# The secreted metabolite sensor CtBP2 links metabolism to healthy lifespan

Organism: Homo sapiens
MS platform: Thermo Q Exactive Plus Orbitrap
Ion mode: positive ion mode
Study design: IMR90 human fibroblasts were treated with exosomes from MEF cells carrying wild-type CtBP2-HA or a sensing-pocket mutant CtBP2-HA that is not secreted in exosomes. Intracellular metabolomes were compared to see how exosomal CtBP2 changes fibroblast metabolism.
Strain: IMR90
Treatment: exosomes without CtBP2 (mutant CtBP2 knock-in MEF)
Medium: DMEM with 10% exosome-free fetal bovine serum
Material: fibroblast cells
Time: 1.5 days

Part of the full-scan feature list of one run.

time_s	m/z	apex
1101	109.049	1.5e4
1101	127.039	1.4e4
1101	133.069	1.2e4
1101	114.055	1.2e4
1102	203.052	2.6e4
1102	293.071	1.8e4
1102	155.028	5.4e4
1102	90.055	4.3e4
1102	108.065	2.9e4
1102	154.047	2.8e4
1102	324.013	2.7e4
1102	295.060	2.2e4
1102	194.081	1.7e4
1102	622.040	1.3e4
1103	234.990	1.5e5
1103	325.021	1.4e5
1103	280.995	3.4e4
1103	123.065	1.8e4
1103	145.049	1.4e4
1103	251.992	1.2e4
1104	309.049	4.0e4
1104	236.990	1.6e4
1104	265.023	1.4e4
1105	193.002	1.6e4
1105	220.118	1.5e4
1105	205.082	2.2e4
1106	204.123	5.7e4
1106	129.054	3.2e4
1107	157.086	1.2e4
1108	175.071	1.9e4
1108	141.091	1.5e4
1109	192.069	5.9e4
1110	189.087	2.8e4
1110	319.113	1.7e4
1111	115.039	1.8e4
1111	179.055	7.3e4
1111	162.076	5.4e4
1111	190.107	2.6e4
1111	214.092	2.2e4
1112	141.091	1.7e4
1112	149.044	1.6e4
1113	131.034	6.2e4
1114	85.028	2.3e4
1114	164.055	1.4e4
1115	118.086	1.3e5
1115	141.091	1.4e4
1115	61.028	4.1e4
1116	190.071	7.2e4
1116	394.132	1.3e4
1116	210.046	1.5e4
1117	387.146	1.4e5
1117	365.164	7.9e4
1117	184.089	7.4e4
1117	129.054	4.6e4
1117	283.011	4.5e4
1117	392.124	1.3e4
1117	301.085	1.3e4
1117	221.042	5.0e4
1117	182.995	1.3e4
1118	165.076	1.3e5
1118	164.984	3.6e4
1118	132.958	2.2e4
1118	184.995	1.2e4
1119	219.097	1.4e5
1119	119.034	3.6e4
1119	137.044	2.3e4
1119	254.102	2.0e4
1119	423.158	1.6e4
1119	141.091	1.5e4
1120	255.064	1.2e4
1120	194.032	1.8e4
1121	257.053	1.9e4
1121	186.016	1.2e4
1121	170.042	1.3e4
1122	129.054	1.8e4
1123	130.050	2.6e4
1123	208.081	1.4e4
1123	192.086	6.1e4
1123	106.050	4.8e4
1123	129.054	2.4e4
1124	259.092	1.4e4
1124	238.107	2.9e4
1124	208.064	2.9e4
1124	352.121	1.4e4
1125	220.081	5.2e4
1125	113.060	1.3e4
1125	200.113	6.3e4
1125	304.113	1.2e4
1126	165.076	7.1e4
1126	353.116	4.3e4
1126	129.054	2.2e4
1126	201.112	2.0e4
1127	141.091	1.6e4
1128	177.050	2.5e4
1129	132.958	2.4e4
1130	169.086	1.2e4
1133	141.091	1.6e4
1133	157.086	1.3e4
1134	69.113	4.6e4
1134	87.080	3.8e4
1134	169.086	1.2e4
1135	340.080	9.0e4
1135	129.054	1.8e4
1136	141.091	1.5e4
1139	526.137	1.3e4
1141	263.087	2.8e4
1141	113.060	1.3e4
1143	291.032	1.5e4
1143	118.086	1.4e5
1143	291.082	5.2e4
1143	73.065	5.0e4
1143	234.953	2.8e4
1143	453.146	2.1e4
1143	99.008	1.6e4
1143	349.036	1.5e4
1144	157.011	6.7e4
1144	660.173	6.4e4
1144	344.058	5.8e4
1144	643.146	4.6e4
1144	304.066	2.2e4
1144	157.086	1.3e4
1144	152.055	1.1e5
1144	130.050	5.7e4
1144	339.103	4.5e4
1144	665.128	2.4e4
1144	322.969	1.7e4
1144	269.050	1.7e4
1145	360.032	2.8e4
1145	255.512	1.9e4
1145	172.984	1.5e4
1145	510.017	1.1e4
1145	322.072	2.5e4
1149	176.055	1.2e5
1149	134.045	1.4e4
1149	233.077	6.1e4
1149	264.071	3.6e4
1150	305.097	2.9e4
1150	157.086	1.3e4
1152	131.053	1.5e5
1152	130.047	1.8e4
1153	131.047	1.3e4
1155	281.074	1.4e5
1155	84.044	1.2e5
1155	813.217	2.9e4
1155	114.066	2.5e4
1155	210.061	2.0e4
1155	410.117	1.9e4
1155	797.243	1.5e4
1156	152.032	8.4e4
1156	193.034	4.0e4
1156	168.006	3.5e4
1156	147.076	3.5e4
1156	297.048	1.9e4
1156	205.068	6.1e4
1156	164.984	4.8e4
1156	247.985	4.5e4
1156	334.110	3.9e4
1156	132.958	3.4e4
1156	229.974	2.9e4
1156	283.011	2.6e4
1156	136.953	2.2e4
1156	359.016	1.7e4
1156	170.980	1.6e4
1156	152.969	1.5e4
1156	262.000	1.2e4
1156	148.973	1.2e4
1157	175.023	3.2e4
1159	141.091	1.6e4
1160	283.011	2.0e4
1160	387.146	6.9e4
1160	221.042	2.6e4
1160	129.054	2.0e4
1163	218.138	2.0e4
1165	129.054	1.5e4
1166	132.958	1.9e4
1166	141.091	1.5e4
1166	167.013	3.4e4
1169	69.113	4.9e4
1169	129.054	1.3e4
1169	69.112	1.2e4
1169	113.060	1.4e4
1171	118.086	1.2e5
1171	292.102	2.3e4
1173	132.958	2.1e4
1173	141.091	1.6e4
1174	165.076	3.7e4
1174	129.054	1.5e4
1174	169.086	1.1e4
1175	211.024	1.1e5
1175	243.050	2.6e4
1175	261.060	1.2e4
1175	229.034	4.4e4
1176	129.054	1.1e4
1178	172.006	1.3e5
1178	157.086	1.5e4
1178	174.022	1.5e4
1178	113.060	1.3e4
1179	118.086	1.2e5
1179	132.958	2.0e4
1183	132.958	3.1e4
1183	141.091	1.6e4
1184	659.984	4.5e4
1184	182.995	1.5e4
1184	180.979	1.5e4
1184	196.974	1.2e4
1185	118.086	1.3e5
1185	65.060	1.2e5
1185	87.080	3.7e4
1187	113.060	1.3e4
1187	249.155	1.6e4
1188	61.028	4.0e4
1190	132.958	2.3e4
1190	129.054	1.3e4
1191	118.086	1.3e5
1192	165.076	3.6e4
1192	141.091	1.5e4
1193	129.018	6.0e4
1194	157.013	4.2e4
1195	175.023	1.3e5
1195	139.002	7.2e4
1195	132.958	2.3e4
1196	118.086	1.3e5
1196	397.095	2.5e4
1197	141.091	1.5e4
1198	622.040	1.2e4
1199	74.096	5.5e4
1199	87.080	4.0e4
1200	292.959	3.3e4
1200	423.017	3.1e4
1200	631.007	1.1e4
1200	111.008	3.8e4
1200	438.980	2.4e4
1200	147.076	1.7e4
1201	402.087	5.9e4
1201	69.113	5.2e4
1201	222.061	2.0e4
1201	240.071	1.8e4
1201	169.086	1.2e4
1202	165.039	1.4e4
1202	215.016	9.7e4
1202	230.990	6.1e4
1204	278.979	1.5e4
1204	219.994	1.2e4
1204	556.092	1.8e4
1205	364.065	7.0e4
1207	87.080	3.7e4
1207	622.040	1.2e4
1211	132.958	2.1e4
1212	118.086	1.3e5
1212	165.076	3.5e4
1212	283.010	1.6e4
1212	221.042	1.2e4
1213	129.054	1.4e4
1213	659.984	2.5e4
1214	141.091	1.4e4
1215	132.958	2.7e4
1215	129.054	1.2e4
1216	157.086	1.3e4
1217	88.112	3.4e4
1217	84.960	2.9e4
1217	165.076	2.5e4
1217	129.054	1.1e4
1220	113.060	1.3e4
1221	141.091	1.4e4
1222	170.980	1.2e4
1223	165.076	2.6e4
1224	118.086	1.3e5
1224	169.086	1.2e4
1225	87.080	3.9e4
1225	326.107	5.0e4
1226	141.091	1.4e4
1227	182.995	1.4e4
1228	87.080	3.6e4
1229	165.076	2.3e4
1231	132.958	2.6e4
1231	118.086	1.3e5
1231	141.091	1.5e4
1231	129.054	1.2e4
1232	87.080	3.6e4
1232	117.018	1.9e4
1232	101.023	1.4e4
1233	118.086	1.4e5
1234	169.086	1.2e4
1235	251.076	4.1e4
1235	87.080	3.6e4
1235	286.113	1.6e4
1236	165.076	2.8e4
1236	387.146	2.2e4
1236	205.068	1.6e4
1236	170.980	1.4e4
1236	113.060	1.4e4
1238	65.060	1.1e5
1239	141.091	1.5e4
1241	165.076	2.4e4
1242	132.958	2.4e4
1242	129.054	1.2e4
1243	118.086	1.3e5
1243	87.080	3.6e4
1243	132.075	2.1e4
1244	133.080	4.3e4
1244	169.086	1.3e4
1244	249.155	1.8e4
1245	113.060	1.4e4
1245	133.074	1.2e4
1246	87.080	3.4e4
1247	132.958	3.2e4
1247	114.066	1.5e4
1248	194.032	4.3e4
1250	87.080	3.7e4
1252	141.091	1.5e4
1254	118.086	1.4e5
1254	132.958	2.6e4
1254	394.122	2.6e4
1254	297.988	2.3e4
1254	141.091	1.5e4
1255	213.046	1.1e5
1255	634.114	4.2e4
1255	213.040	2.9e4
1255	739.632	1.2e4
1256	132.958	2.3e4
1256	152.969	1.2e4
1257	234.025	1.8e4
1258	845.148	1.2e4
1260	118.086	1.3e5
1261	141.091	1.5e4
1262	168.979	6.4e4
1262	132.958	2.5e4
1262	184.995	1.7e4
1263	69.113	5.1e4
1263	113.060	1.2e4
1264	118.086	1.3e5
1267	113.060	1.3e4
1270	169.086	1.1e4
1271	165.076	2.5e4
1271	129.054	1.2e4
1272	113.060	1.3e4
1274	165.076	2.2e4
1274	69.113	5.4e4
1274	69.112	1.4e4
1275	132.958	1.5e4
1276	113.060	1.3e4
1277	118.086	1.3e5
1279	99.044	1.2e4
1279	132.958	8.4e4
1279	104.963	2.2e4
1279	90.948	1.5e4
1279	283.011	1.4e4
1279	106.964	1.3e4
1280	69.113	5.5e4
1280	113.060	1.2e4
1281	169.086	1.1e4
1282	141.091	1.7e4
1283	99.044	1.5e4
1283	69.112	1.3e4
1284	69.112	1.4e4
1285	118.086	1.3e5
1286	69.113	5.4e4
1286	132.958	1.9e4
1288	74.096	5.3e4
1288	167.013	3.2e4
1289	99.044	1.4e4
1289	113.060	1.2e4
1290	165.076	2.0e4
1291	113.060	1.2e4
1292	129.054	1.3e4
1294	132.958	1.8e4
1296	132.958	2.0e4
1297	69.113	5.4e4
1297	141.091	1.6e4
1298	69.112	1.4e4
1302	113.060	1.4e4
1302	118.086	1.3e5
1302	74.096	5.2e4
1303	69.113	5.4e4
1305	168.979	6.6e4
1305	132.958	2.3e4
1307	118.086	1.3e5
1307	169.086	1.1e4
1308	132.958	2.1e4
1309	168.979	4.9e4
1309	113.060	1.3e4
1309	165.076	2.4e4
1310	129.054	1.2e4
1313	118.086	1.2e5
1314	169.086	1.2e4
1314	132.958	2.3e4
1317	132.958	1.6e4
